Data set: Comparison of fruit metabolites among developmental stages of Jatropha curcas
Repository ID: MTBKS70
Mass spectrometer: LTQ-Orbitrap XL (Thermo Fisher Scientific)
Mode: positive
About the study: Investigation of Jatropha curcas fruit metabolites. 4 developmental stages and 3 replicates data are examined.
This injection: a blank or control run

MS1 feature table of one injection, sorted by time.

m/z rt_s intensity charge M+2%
171.149 2301 1.8e5 - -
327.008 2306 1.3e5 1 101
235.175 2306 9.6e4 - -
235.186 2306 9.0e4 - -
102.091 2321 2.4e6 - -
1139.652 2321 1.9e5 1 -
171.149 2321 1.9e5 - -
102.128 2323 2.2e5 - -
112.087 2323 1.1e5 - -
171.149 2330 1.9e5 - -
102.091 2345 2.2e6 - -
460.269 2349 4.2e5 1 3
453.167 2349 2.5e5 1 6
432.238 2349 2.4e5 1 -
446.254 2349 1.7e5 1 -
437.193 2349 1.7e5 1 -
102.091 2351 2.3e6 - -
415.211 2351 3.2e5 1 -
235.186 2358 9.6e4 - -
102.091 2368 2.2e6 - -
102.091 2390 2.1e6 - -
102.128 2394 1.9e5 - -
171.149 2394 1.9e5 - -
102.091 2398 2.3e6 - -
235.174 2398 8.5e4 - -
102.091 2405 2.1e6 - -
343.266 2407 1.7e5 1 -
235.186 2407 9.1e4 1 -
129.127 2409 9.9e4 - -
235.175 2409 9.1e4 - -
102.091 2416 2.3e6 - -
288.253 2420 1.8e5 1 -
102.091 2422 2.3e6 - -
235.176 2426 9.4e4 - -
102.091 2450 2.2e6 - -
199.169 2460 9.1e4 1 -
102.091 2467 2.1e6 - -
102.091 2487 2.3e6 - -
223.064 2487 1.5e5 1 12
297.082 2487 1.1e5 - -
102.091 2504 2.1e6 - -
532.355 2506 1.1e5 1 -
341.251 2517 9.5e4 1 -
102.091 2525 2.0e6 - -
102.091 2532 2.0e6 - -
235.175 2536 1.1e5 - -
102.091 2541 2.0e6 - -
485.287 2551 3.6e5 1 -
313.274 2551 1.2e5 1 -
507.269 2551 9.3e4 1 -
467.277 2555 1.6e5 1 -
102.091 2562 1.9e6 - -
102.091 2573 1.6e6 - -
102.091 2590 2.1e6 - -
235.186 2597 8.9e4 1 -
235.175 2597 8.6e4 - -
235.187 2597 8.3e4 1 -
102.091 2603 1.9e6 - -
102.128 2605 1.9e5 - -
102.091 2622 2.1e6 - -
102.091 2627 1.8e6 - -
102.091 2631 1.8e6 - -
235.176 2644 9.2e4 - -
102.091 2646 1.8e6 - -
102.091 2666 1.6e6 - -
102.091 2670 1.9e6 - -
786.601 2670 2.0e5 1 -
228.196 2670 1.3e5 1 -
244.191 2670 8.4e4 1 -
102.092 2685 1.3e6 - -
545.944 2685 1.7e5 1 -
102.091 2690 1.8e6 - -
540.612 2690 1.2e6 3 -
685.480 2690 2.6e5 1 -
541.615 2690 1.5e5 - -
715.528 2690 1.1e5 1 -
1103.703 2690 8.5e4 - -
235.185 2692 1.0e5 1 -
102.091 2698 1.6e6 - -
102.091 2709 1.2e6 - -
102.091 2713 1.6e6 - -
358.368 2720 1.0e5 - -
235.175 2724 1.3e5 - -
235.186 2724 1.2e5 - -
102.091 2731 1.5e6 - -
541.281 2731 4.8e5 - -
389.112 2753 1.4e5 1 15
102.091 2761 1.4e6 - -
546.278 2766 1.3e5 1 -
102.091 2783 1.5e6 - -
102.128 2783 1.9e5 - -
102.091 2793 1.3e6 - -
235.176 2793 9.3e4 - -
102.091 2798 1.1e6 - -
393.240 2798 9.6e4 1 -
437.374 2800 9.7e4 1 -
102.091 2806 1.1e6 - -
235.185 2809 9.7e4 - -
102.092 2811 1.2e6 - -
102.091 2815 1.1e6 - -
235.175 2817 8.6e4 - -
102.091 2824 1.0e6 - -
279.159 2824 1.9e5 1 -
235.176 2830 9.0e4 - -
102.091 2848 9.4e5 - -
102.091 2857 1.0e6 - -
235.175 2878 9.5e4 - -
102.091 2887 9.5e5 - -
226.159 2889 1.2e5 1 -
102.091 2903 8.8e5 - -
707.463 2905 1.3e5 1 -
235.175 2913 8.7e4 - -
391.284 2918 3.2e5 1 -
702.507 2931 2.7e5 - -
327.271 2941 1.5e5 - -
102.091 2944 7.6e5 - -
703.511 2944 1.2e5 - -
235.175 2950 8.5e4 - -
102.091 2970 6.1e5 - -
463.131 2972 2.3e5 1 19
480.158 2972 9.9e4 1 18
732.554 2990 1.5e5 - -
235.175 3007 8.4e4 - -
102.091 3026 5.5e5 - -
607.292 3042 1.0e6 1 7
102.091 3061 4.0e5 - -
235.185 3065 1.0e5 - -
310.311 3078 5.3e5 1 -
338.349 3078 9.1e4 1 -
338.342 3083 8.9e6 1 3
235.176 3083 8.7e4 - -
102.092 3085 4.1e5 - -
102.091 3095 3.9e5 - -
102.091 3103 3.1e5 - -
171.149 3108 1.8e5 - -
280.264 3115 1.8e5 1 -
284.295 3122 5.1e5 1 -
170.097 3122 1.1e5 - -
102.091 3137 3.1e5 - -
699.596 3138 2.8e5 - -
685.635 3138 1.2e5 - -
643.588 3138 1.1e5 - -
1286.170 3138 8.6e4 1 -
336.326 3140 1.4e5 1 16
235.176 3140 1.2e5 - -
700.600 3144 1.2e5 - -
554.176 3151 2.9e5 1 23
371.102 3151 1.8e5 1 14
519.139 3151 1.5e5 1 25
235.175 3156 1.1e5 - -
607.292 3160 1.1e5 1 -
336.326 3177 1.3e5 1 -
235.175 3177 1.2e5 - -
235.188 3178 8.7e4 1 -
171.149 3184 1.6e5 - -
235.176 3199 1.4e5 - -
235.185 3225 1.7e5 - -
235.175 3225 1.5e5 - -
378.042 3225 8.7e4 - -
1081.612 3267 9.0e4 - -
309.998 3268 2.0e5 - -
308.001 3283 2.2e5 - -
235.181 3284 1.2e7 1 -
1123.679 3284 1.1e6 1 -
102.092 3284 3.0e5 - -
381.036 3284 2.2e5 - -
102.128 3284 1.9e5 - -
235.175 3288 1.3e5 - -
235.175 3298 1.8e5 - -
628.196 3313 1.9e5 1 24
237.187 3358 1.2e5 - -
236.178 3358 9.4e4 - -
382.029 3367 1.5e5 - -
282.279 3369 6.9e5 1 2
235.175 3373 1.1e5 - -
256.264 3378 3.8e5 1 -
235.186 3385 1.3e5 - -
235.185 3386 1.4e5 1 -
102.092 3388 2.2e5 - -
663.454 3401 1.3e5 - -
235.176 3408 1.1e5 - -
1125.686 3413 3.0e5 - -
104.107 3413 3.0e5 - -
102.091 3415 5.1e6 - -
111.020 3415 1.1e6 - -
144.982 3415 8.6e5 - -
151.035 3415 5.9e5 - -
146.980 3415 3.7e5 - -
